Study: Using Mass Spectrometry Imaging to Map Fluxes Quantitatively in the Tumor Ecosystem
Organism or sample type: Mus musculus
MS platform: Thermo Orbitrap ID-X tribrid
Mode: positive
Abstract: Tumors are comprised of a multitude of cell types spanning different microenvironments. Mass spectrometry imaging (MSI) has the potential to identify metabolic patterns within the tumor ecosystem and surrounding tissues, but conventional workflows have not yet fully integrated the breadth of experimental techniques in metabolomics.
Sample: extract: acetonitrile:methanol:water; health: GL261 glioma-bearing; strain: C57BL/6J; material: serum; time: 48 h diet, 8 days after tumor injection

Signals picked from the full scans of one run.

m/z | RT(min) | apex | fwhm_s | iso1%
276.159 | 1.59 | 2.1e4 | 20 | -
107.073 | 1.62 | 1.1e5 | 10 | -
173.410 | 1.62 | 6.0e4 | 18 | -
444.332 | 1.62 | 4.5e4 | 36 | -
161.107 | 1.62 | 4.4e4 | 28 | -
279.093 | 1.62 | 2.3e4 | 32 | -
599.320 | 1.62 | 2.2e4 | 18 | -
526.293 | 1.65 | 9.9e4 | 24 | -
180.102 | 1.65 | 8.1e4 | 32 | -
528.300 | 1.65 | 6.1e4 | 24 | -
154.123 | 1.65 | 4.5e4 | 22 | -
170.154 | 1.65 | 3.6e4 | 26 | -
164.143 | 1.65 | 2.3e4 | 14 | -
118.123 | 1.65 | 1.3e4 | 8 | -
502.293 | 1.69 | 1.7e5 | 20 | -
162.128 | 1.69 | 1.7e5 | 46 | -
513.365 | 1.69 | 1.3e5 | 14 | -
134.096 | 1.69 | 1.2e5 | 24 | -
505.303 | 1.69 | 9.7e4 | 18 | -
173.408 | 1.69 | 7.1e4 | 24 | -
398.326 | 1.69 | 4.4e4 | 10 | -
204.138 | 1.69 | 4.4e4 | 34 | -
506.361 | 1.69 | 2.9e4 | 10 | -
182.154 | 1.69 | 2.8e4 | 22 | -
156.138 | 1.69 | 2.7e4 | 28 | -
234.206 | 1.69 | 2.6e4 | 16 | -
427.361 | 1.69 | 2.3e4 | 14 | -
575.320 | 1.69 | 2.3e4 | 8 | -
260.164 | 1.69 | 2.1e4 | 22 | -
286.310 | 1.69 | 1.9e4 | 8 | -
184.070 | 1.69 | 1.8e4 | 10 | -
684.203 | 1.69 | 1.6e4 | 18 | -
208.170 | 1.69 | 1.4e4 | 14 | -
549.356 | 1.72 | 1.7e5 | 20 | -
510.355 | 1.72 | 1.3e5 | 20 | -
166.123 | 1.72 | 1.1e5 | 20 | -
503.296 | 1.72 | 1.1e5 | 16 | -
483.328 | 1.72 | 8.9e4 | 8 | -
174.128 | 1.72 | 8.8e4 | 16 | -
120.081 | 1.72 | 8.7e4 | 18 | -
504.299 | 1.72 | 6.7e4 | 18 | -
480.309 | 1.72 | 6.0e4 | 18 | 49
133.063 | 1.72 | 5.3e4 | 168 | -
372.311 | 1.72 | 4.4e4 | 8 | -
485.370 | 1.72 | 4.3e4 | 10 | -
122.082 | 1.72 | 4.1e4 | 14 | -
122.080 | 1.72 | 3.9e4 | 12 | -
576.410 | 1.72 | 3.6e4 | 30 | -
109.076 | 1.72 | 3.4e4 | 59 | -
601.327 | 1.72 | 3.2e4 | 20 | -
278.175 | 1.72 | 2.7e4 | 30 | -
122.116 | 1.72 | 2.2e4 | 14 | -
502.326 | 1.72 | 2.1e4 | 10 | -
122.177 | 1.72 | 1.9e4 | 12 | -
578.392 | 1.72 | 1.9e4 | 8 | -
531.309 | 1.72 | 1.7e4 | 10 | -
152.107 | 1.75 | 1.6e5 | 38 | -
482.324 | 1.75 | 1.6e5 | 14 | -
481.303 | 1.75 | 1.4e5 | 12 | -
222.149 | 1.75 | 1.3e5 | 50 | -
454.293 | 1.75 | 1.3e5 | 12 | -
457.303 | 1.75 | 1.2e5 | 10 | 34
148.112 | 1.75 | 1.1e5 | 20 | -
485.334 | 1.75 | 1.1e5 | 10 | 31
262.238 | 1.75 | 1.0e5 | 8 | -
370.295 | 1.75 | 8.8e4 | 10 | -
455.296 | 1.75 | 7.2e4 | 12 | -
100.112 | 1.75 | 7.0e4 | 132 | -
215.175 | 1.75 | 6.8e4 | 57 | -
484.331 | 1.75 | 6.5e4 | 10 | -
456.300 | 1.75 | 5.7e4 | 10 | -
196.133 | 1.75 | 5.6e4 | 42 | -
164.107 | 1.75 | 4.9e4 | 30 | -
209.165 | 1.75 | 3.7e4 | 12 | -
290.269 | 1.75 | 3.5e4 | 34 | -
577.327 | 1.75 | 3.5e4 | 18 | -
574.317 | 1.75 | 3.4e4 | 42 | -
400.306 | 1.75 | 3.3e4 | 84 | -
234.149 | 1.75 | 2.9e4 | 48 | -
212.128 | 1.75 | 2.9e4 | 22 | -
620.437 | 1.75 | 2.8e4 | 78 | -
468.308 | 1.78 | 1.6e5 | 10 | -
471.319 | 1.78 | 1.5e5 | 8 | -
232.191 | 1.78 | 1.3e5 | 6 | -
170.118 | 1.78 | 1.2e5 | 120 | -
200.201 | 1.78 | 1.1e5 | 14 | -
133.096 | 1.78 | 9.1e4 | 10 | -
247.166 | 1.78 | 7.9e4 | 8 | -
232.227 | 1.78 | 7.3e4 | 12 | -
430.348 | 1.78 | 6.1e4 | 8 | 58
166.086 | 1.78 | 6.1e4 | 14 | -
94.065 | 1.78 | 5.7e4 | 20 | -
97.076 | 1.78 | 4.9e4 | 96 | -
302.196 | 1.78 | 4.9e4 | 30 | -
151.087 | 1.78 | 4.6e4 | 24 | -
83.049 | 1.78 | 3.7e4 | 24 | -
226.144 | 1.78 | 3.5e4 | 40 | -
184.133 | 1.78 | 2.6e4 | 16 | -
125.071 | 1.82 | 1.5e5 | 30 | -
151.112 | 1.82 | 9.3e4 | 8 | -
279.134 | 1.82 | 9.1e4 | 6 | -
102.091 | 1.82 | 8.1e4 | 10 | -
95.086 | 1.82 | 6.9e4 | 81 | -
223.169 | 1.82 | 6.0e4 | 6 | -
133.101 | 1.82 | 5.7e4 | 12 | -
84.081 | 1.82 | 5.5e4 | 12 | -
209.117 | 1.82 | 5.5e4 | 6 | -
113.071 | 1.82 | 4.6e4 | 10 | -
122.061 | 1.82 | 4.3e4 | 18 | -
144.065 | 1.82 | 3.9e4 | 10 | -
93.070 | 1.82 | 3.9e4 | 8 | -
110.060 | 1.82 | 3.8e4 | 24 | -
186.112 | 1.82 | 3.5e4 | 24 | -
104.107 | 1.82 | 3.5e4 | 22 | -
218.229 | 1.82 | 3.4e4 | 6 | -
243.170 | 1.82 | 3.1e4 | 36 | -
172.097 | 1.82 | 2.9e4 | 30 | -
198.113 | 1.82 | 2.5e4 | 16 | -
156.102 | 1.82 | 2.5e4 | 26 | -
157.086 | 1.82 | 2.3e4 | 51 | -
242.284 | 1.82 | 2.3e4 | 101 | -
207.134 | 1.85 | 1.7e5 | 6 | -
382.272 | 1.85 | 1.2e5 | 8 | 33
296.189 | 1.85 | 9.6e4 | 8 | -
382.262 | 1.85 | 6.6e4 | 8 | -
264.268 | 1.85 | 5.8e4 | 6 | -
239.139 | 1.85 | 5.7e4 | 56 | -
101.060 | 1.85 | 5.5e4 | 79 | -
480.205 | 1.85 | 4.2e4 | 6 | -
136.076 | 1.85 | 3.8e4 | 32 | -
248.168 | 1.85 | 3.6e4 | 8 | -
200.165 | 1.85 | 3.1e4 | 58 | -
123.117 | 1.85 | 2.6e4 | 65 | -
179.107 | 1.85 | 2.6e4 | 81 | -
220.133 | 1.85 | 2.4e4 | 46 | -
242.100 | 1.88 | 1.4e5 | 12 | -
250.093 | 1.88 | 1.2e5 | 6 | -
204.196 | 1.88 | 7.3e4 | 16 | -
90.055 | 1.88 | 4.6e4 | 14 | -
105.070 | 1.88 | 4.5e4 | 81 | -
106.086 | 1.88 | 3.5e4 | 20 | -
165.091 | 1.88 | 3.0e4 | 77 | -
151.061 | 1.88 | 3.0e4 | 10 | -
372.319 | 1.88 | 2.5e4 | 60 | -
149.023 | 1.88 | 1.8e4 | 56 | -
202.107 | 1.92 | 1.3e5 | 12 | -
184.097 | 1.92 | 6.8e4 | 14 | -
93.065 | 1.92 | 4.4e4 | 8 | -
160.097 | 1.92 | 2.9e4 | 14 | -
206.154 | 1.92 | 1.7e4 | 99 | -
143.082 | 1.92 | 1.5e4 | 58 | -
365.178 | 1.95 | 8.4e4 | 12 | -
92.016 | 1.95 | 3.0e4 | 60 | -
127.073 | 1.98 | 5.6e4 | 80 | -
244.263 | 1.98 | 5.3e4 | 28 | -
151.096 | 1.98 | 4.3e4 | 22 | -
258.170 | 1.98 | 2.7e4 | 12 | -
99.080 | 1.98 | 2.4e4 | 73 | -
659.484 | 1.98 | 2.1e4 | 26 | -
615.458 | 1.98 | 1.7e4 | 39 | -
348.202 | 1.98 | 1.6e4 | 56 | -
203.139 | 1.98 | 1.6e4 | 8 | -
279.093 | 1.98 | 1.5e4 | 126 | -
139.123 | 1.98 | 1.5e4 | 97 | -
364.197 | 1.98 | 1.5e4 | 67 | -
306.191 | 1.98 | 1.4e4 | 25 | -
219.138 | 1.98 | 1.3e4 | 54 | -
159.113 | 1.98 | 1.2e4 | 76 | -
151.075 | 1.98 | 1.1e4 | 33 | -
376.233 | 1.98 | 1.0e4 | 20 | -
364.233 | 1.98 | 1.0e4 | 37 | -
90.021 | 1.98 | 9.6e3 | 8 | -
171.076 | 2.02 | 1.1e5 | 22 | -
172.133 | 2.02 | 1.0e5 | 79 | 10
408.223 | 2.02 | 2.2e4 | 48 | -
565.567 | 2.02 | 1.8e4 | 75 | -
387.180 | 2.02 | 1.7e4 | 73 | -
278.175 | 2.02 | 1.5e4 | 124 | -
362.217 | 2.02 | 1.5e4 | 77 | -
241.143 | 2.02 | 1.3e4 | 69 | -
398.239 | 2.02 | 1.2e4 | 18 | -
182.190 | 2.02 | 1.0e4 | 24 | -
87.092 | 2.02 | 9.6e3 | 61 | -
103.131 | 2.05 | 1.1e4 | 80 | -
468.390 | 2.09 | 1.5e4 | 46 | -
371.265 | 2.09 | 1.3e4 | 67 | -
85.065 | 2.09 | 1.2e4 | 52 | -
79.029 | 2.09 | 1.0e4 | 25 | -
190.180 | 2.12 | 9.5e4 | 18 | -
304.212 | 2.12 | 3.2e4 | 18 | -
113.035 | 2.12 | 2.0e4 | 44 | -
424.363 | 2.12 | 1.5e4 | 39 | -
414.233 | 2.12 | 1.4e4 | 76 | -
296.258 | 2.12 | 1.2e4 | 50 | -
186.149 | 2.15 | 2.1e4 | 68 | -
280.263 | 2.15 | 1.7e4 | 50 | -
322.186 | 2.15 | 1.0e4 | 48 | -
187.096 | 2.15 | 1.0e4 | 14 | -
251.070 | 2.15 | 9.5e3 | 69 | -
378.212 | 2.19 | 1.6e4 | 73 | -
